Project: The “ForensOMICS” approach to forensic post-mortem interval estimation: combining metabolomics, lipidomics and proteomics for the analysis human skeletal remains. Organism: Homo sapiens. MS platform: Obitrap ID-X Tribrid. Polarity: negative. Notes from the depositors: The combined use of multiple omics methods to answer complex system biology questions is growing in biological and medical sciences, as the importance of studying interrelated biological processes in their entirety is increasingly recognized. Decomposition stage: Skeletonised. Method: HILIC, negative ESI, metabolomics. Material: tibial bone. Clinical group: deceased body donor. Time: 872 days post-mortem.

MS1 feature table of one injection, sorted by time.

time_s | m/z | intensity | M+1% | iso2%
656 | 854.7416 | 7.1e4 | 67 | -
656 | 684.5734 | 6.7e4 | 52 | -
656 | 1189.8514 | 5.0e4 | 77 | -
657 | 801.6587 | 2.7e5 | 59 | 19
658 | 635.6325 | 1.4e5 | 51 | -
658 | 712.6356 | 2.4e5 | 48 | 34
658 | 739.6554 | 6.2e4 | - | -
659 | 751.6990 | 6.4e4 | - | -
659 | 740.6647 | 5.6e4 | - | -
661 | 533.5283 | 2.2e5 | 35 | 8
661 | 814.7032 | 1.8e5 | 64 | 42
661 | 731.5960 | 1.5e5 | 50 | -
661 | 859.8095 | 5.3e4 | 63 | -
661 | 828.7188 | 5.1e4 | 45 | 31
663 | 850.7469 | 1.1e5 | 68 | -
663 | 845.6337 | 7.0e4 | - | -
663 | 840.7176 | 6.5e4 | 81 | -
663 | 579.5346 | 9.2e4 | 38 | 24
665 | 750.6955 | 1.1e5 | - | -
665 | 545.5282 | 2.8e5 | 34 | -
665 | 815.6738 | 1.9e5 | 56 | -
665 | 611.5020 | 1.8e5 | 43 | 18
665 | 794.7216 | 9.8e4 | 53 | -
665 | 591.5334 | 4.9e4 | - | -
666 | 507.5126 | 1.7e5 | 38 | 7
666 | 701.6791 | 1.3e5 | 53 | 16
666 | 553.5179 | 6.7e4 | 39 | -
667 | 633.5914 | 1.2e5 | 41 | 16
667 | 785.6965 | 4.8e4 | 69 | -
668 | 768.7057 | 2.2e5 | 52 | 15
668 | 724.6801 | 2.0e5 | 60 | 14
668 | 822.6108 | 1.6e5 | - | -
668 | 758.6766 | 1.1e5 | 46 | 41
668 | 714.6510 | 8.3e4 | 50 | 43
668 | 677.6427 | 6.5e4 | 35 | -
668 | 727.6949 | 5.6e4 | - | -
669 | 798.7160 | 6.9e4 | 34 | -
670 | 675.6636 | 7.0e4 | - | -
671 | 956.6472 | 8.7e4 | - | -
672 | 855.7017 | 4.7e4 | 52 | -
672 | 812.7314 | 5.2e4 | 46 | -
673 | 955.6484 | 1.5e5 | - | -
673 | 791.6052 | 1.2e5 | 77 | 30
673 | 867.5887 | 5.5e4 | - | -
673 | 759.6133 | 5.0e4 | - | -
675 | 828.7081 | 1.3e5 | 46 | 21
677 | 738.6956 | 6.1e4 | 63 | -
677 | 865.5865 | 1.4e5 | - | -
678 | 820.7370 | 5.2e4 | 50 | -
680 | 1119.8789 | 9.7e4 | 77 | -
680 | 846.7524 | 5.0e4 | - | -
681 | 855.5579 | 6.8e4 | 66 | -
681 | 923.8754 | 5.0e4 | 74 | -
681 | 998.6860 | 4.8e4 | - | -
682 | 798.5926 | 1.8e5 | 41 | -
682 | 823.6154 | 1.1e5 | - | -
682 | 846.7068 | 9.1e4 | 51 | 23
682 | 875.6106 | 8.6e4 | - | -
682 | 957.6452 | 4.8e4 | 48 | -
682 | 944.6211 | 4.7e4 | - | -
682 | 782.7215 | 1.2e5 | 42 | -
682 | 791.6320 | 1.1e5 | 51 | 36
682 | 783.6820 | 6.2e4 | 59 | -
682 | 772.6928 | 5.4e4 | 47 | 38
682 | 1121.8848 | 4.7e4 | - | -
683 | 812.7314 | 7.4e4 | 58 | 23
685 | 802.7030 | 5.1e4 | 65 | 44
685 | 689.6791 | 3.0e5 | 50 | 11
685 | 796.7371 | 1.4e5 | 51 | 16
685 | 873.7307 | 5.0e4 | 83 | 39
686 | 786.7079 | 7.8e4 | 59 | 44
687 | 874.6105 | 2.0e5 | - | -
687 | 767.7258 | 1.1e5 | 48 | -
687 | 750.6953 | 8.2e4 | 39 | -
687 | 921.8608 | 5.1e4 | 72 | -
687 | 712.6047 | 4.7e4 | 57 | -
687 | 887.8398 | 8.0e4 | 52 | -
689 | 873.6073 | 2.8e5 | - | -
689 | 998.6860 | 5.1e4 | - | -
690 | 663.6634 | 5.3e4 | 51 | -
692 | 593.5492 | 1.1e5 | - | -
692 | 594.5525 | 7.3e4 | - | -
693 | 850.7489 | 1.4e5 | 39 | 14
693 | 935.7304 | 6.6e4 | 72 | 27
694 | 849.7457 | 2.2e5 | - | -
694 | 1044.6991 | 6.9e4 | - | -
697 | 755.7259 | 1.1e5 | 58 | 18
697 | 796.7372 | 1.7e5 | 56 | 20
697 | 729.7107 | 1.4e5 | 61 | 21
697 | 786.7080 | 1.1e5 | - | -
697 | 752.7111 | 1.1e5 | 60 | -
697 | 617.5968 | 8.8e4 | 39 | -
698 | 742.6823 | 5.9e4 | 50 | 29
699 | 787.7117 | 5.1e4 | - | -
700 | 781.7418 | 5.4e4 | - | -
702 | 824.6164 | 5.2e4 | - | -
702 | 836.7678 | 4.8e4 | 42 | -
703 | 607.5651 | 6.3e4 | 48 | -
704 | 561.5594 | 1.2e5 | 42 | -
704 | 535.5439 | 7.2e4 | 43 | -
